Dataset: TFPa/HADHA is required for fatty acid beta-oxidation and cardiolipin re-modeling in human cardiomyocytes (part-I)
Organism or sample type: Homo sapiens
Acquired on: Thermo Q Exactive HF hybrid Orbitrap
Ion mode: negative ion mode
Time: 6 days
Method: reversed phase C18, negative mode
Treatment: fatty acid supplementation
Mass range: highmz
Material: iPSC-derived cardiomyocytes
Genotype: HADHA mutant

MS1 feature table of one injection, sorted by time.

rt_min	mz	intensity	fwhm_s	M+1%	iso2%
6.37	1677.193	3.0e4	3	78	31
6.37	1860.326	2.6e4	3	138	-
6.37	1650.167	2.6e4	3	92	-
6.37	1569.161	2.3e4	1	-	-
6.37	1321.132	2.0e4	3	-	-
6.37	1215.782	5.3e4	5	-	-
6.37	1276.809	2.6e4	4	-	-
6.37	1646.271	1.7e4	3	113	-
6.38	1610.217	2.6e4	3	-	-
6.38	1274.798	8.5e4	4	73	-
6.38	1260.782	5.7e4	4	78	31
6.38	1214.777	4.5e4	4	-	-
6.38	1216.785	2.4e4	8	-	-
6.38	1332.139	1.5e4	3	55	22
6.39	1250.751	1.7e4	4	109	83
6.39	1478.094	5.4e4	2	98	-
6.39	1611.218	2.5e4	3	52	26
6.39	1296.780	1.8e4	3	-	-
6.39	1636.235	1.7e4	3	129	-
6.39	1331.136	1.6e4	3	-	-
6.39	1342.786	1.5e4	3	64	-
6.39	1904.353	1.6e4	4	-	-
6.40	1504.106	4.0e4	6	-	-
6.40	1450.160	4.0e4	2	90	45
6.40	1335.130	4.8e4	4	97	42
6.40	1248.782	4.1e4	4	69	-
6.40	1361.146	3.5e4	3	88	-
6.40	1905.355	1.8e4	4	-	-
6.40	1542.192	6.3e4	2	95	70
6.40	1836.325	4.1e4	3	110	69
6.40	1234.766	2.7e4	4	83	38
6.40	1624.195	1.7e4	3	111	107
6.41	1568.207	3.9e4	3	106	-
6.41	1810.310	2.3e4	3	100	59
6.41	1492.091	1.6e4	4	83	-
6.42	1570.207	2.4e4	3	-	-
6.42	1474.123	6.3e4	3	88	-
6.42	1862.336	1.8e4	7	105	70
6.42	1476.183	4.8e4	3	98	55
6.42	1337.867	3.9e4	5	72	40
